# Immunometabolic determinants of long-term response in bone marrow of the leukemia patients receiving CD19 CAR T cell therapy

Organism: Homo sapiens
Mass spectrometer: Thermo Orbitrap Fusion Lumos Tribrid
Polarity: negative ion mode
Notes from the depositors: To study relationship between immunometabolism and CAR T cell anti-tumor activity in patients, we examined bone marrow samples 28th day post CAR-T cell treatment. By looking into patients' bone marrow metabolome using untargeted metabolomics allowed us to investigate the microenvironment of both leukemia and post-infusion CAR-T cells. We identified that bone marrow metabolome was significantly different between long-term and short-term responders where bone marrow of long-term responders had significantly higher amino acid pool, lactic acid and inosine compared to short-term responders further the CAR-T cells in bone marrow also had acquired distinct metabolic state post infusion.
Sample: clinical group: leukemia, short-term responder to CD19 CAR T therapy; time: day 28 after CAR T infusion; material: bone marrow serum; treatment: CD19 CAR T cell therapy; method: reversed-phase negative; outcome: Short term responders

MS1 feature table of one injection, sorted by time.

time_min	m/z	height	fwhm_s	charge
10.56	300.9390	2.9e5	8	-
10.56	470.9893	2.1e5	5	-
10.57	599.0146	2.2e5	5	-
10.58	325.1845	2.5e5	23	-
10.58	537.0380	2.4e5	2	-
10.58	615.0091	2.1e5	6	-
10.59	462.2996	4.8e5	3	-
10.59	449.3278	4.0e5	5	-
10.59	299.9464	2.9e5	8	-
10.59	433.0300	2.2e5	8	-
10.60	685.5295	2.8e5	6	-
10.61	466.2942	3.8e5	3	-
10.61	388.9858	2.6e5	8	-
10.61	269.0216	2.2e5	6	-
10.61	243.9091	2.1e5	8	-
10.62	193.9267	1.2e6	82	-
10.62	178.2967	8.0e5	14	-
10.62	552.3312	5.0e5	10	-
10.62	597.0557	3.7e5	75	-
10.62	872.5603	2.8e5	16	-
10.62	853.5787	2.7e5	5	-
10.62	571.0213	2.5e5	14	-
10.62	550.9956	2.4e5	4	-
10.62	896.5637	2.1e5	7	-
10.64	417.3016	1.1e6	3	-
10.64	148.9188	3.9e5	78	-
10.64	533.3849	3.0e5	10	-
10.64	482.9898	2.3e5	9	-
10.65	537.0381	2.7e5	4	-
10.65	328.9857	2.2e5	8	-
10.66	491.3744	7.6e5	5	-
10.66	614.3471	5.9e5	7	-
10.66	366.9830	2.8e5	14	-
10.66	287.1137	2.2e5	5	-
10.67	507.3691	5.3e5	9	-
10.68	551.0153	2.6e5	7	-
10.68	221.0040	2.5e5	6	-
10.69	437.3276	9.1e5	3	-
10.69	575.0349	2.9e5	4	-
10.70	469.3537	8.6e5	4	-
10.70	503.0340	2.9e5	17	-
10.71	516.9932	2.3e5	7	-
10.71	559.0026	2.3e5	5	-
10.72	451.3434	7.9e5	9	-
10.72	557.0054	2.9e5	13	-
10.72	526.9960	2.9e5	6	-
10.72	258.9815	2.6e5	18	-
10.72	951.4912	2.5e5	5	-
10.73	297.2436	5.4e5	2	-
10.73	295.0188	2.2e5	4	-
10.74	509.3848	9.7e5	6	-
10.75	485.3850	9.6e5	2	-
10.75	621.0386	3.1e5	8	-
10.76	431.3170	1.2e6	3	-
10.76	548.9993	2.8e5	8	-
10.76	381.0356	2.2e5	7	-
10.78	393.3010	6.2e5	2	-
10.78	273.1343	2.8e5	10	-
10.79	466.3621	4.5e5	3	-
10.79	531.3288	4.3e5	8	-
10.80	515.3743	1.1e6	2	-
10.80	409.3327	5.1e5	2	-
10.80	573.0377	3.6e5	13	-
10.80	473.0434	2.5e5	8	-
10.81	461.3275	3.1e5	6	-
10.81	328.9857	2.9e5	9	-
10.81	609.0183	2.5e5	5	-
10.82	530.3255	1.3e6	13	-
10.83	369.1740	4.9e5	16	-
10.83	615.0088	3.8e5	13	-
10.83	224.9975	3.1e5	16	-
10.83	402.9838	2.8e5	13	-
10.83	422.9902	2.5e5	27	-
10.85	443.3171	1.1e6	6	1
10.85	388.9858	2.8e5	5	-
10.86	489.3587	1.1e6	8	-
10.86	200.9979	3.6e5	9	-
10.86	547.0022	3.4e5	20	-
10.87	553.0316	3.0e5	11	-
10.88	485.3849	9.3e5	2	-
10.88	190.9936	3.7e5	33	-
10.88	651.0274	3.4e5	23	-
10.88	192.9894	3.1e5	69	-
10.88	341.0226	2.6e5	7	-
10.89	492.9930	3.2e5	13	-
10.89	325.1845	2.7e5	7	-
10.90	599.0146	3.9e5	7	-
10.90	639.0290	3.4e5	5	-
10.90	285.0163	3.3e5	33	-
10.90	516.9931	3.1e5	7	-
10.90	414.9842	2.9e5	6	-
10.90	297.0169	2.8e5	4	-
10.90	171.0073	2.8e5	6	-
10.90	327.0254	2.8e5	4	-
10.92	451.1640	8.0e5	2	-
10.92	128.9968	3.8e5	42	-
10.92	617.0256	3.6e5	35	-
10.92	482.9898	3.1e5	10	-
10.92	528.9930	2.8e5	11	-
10.93	461.3273	3.7e5	4	-
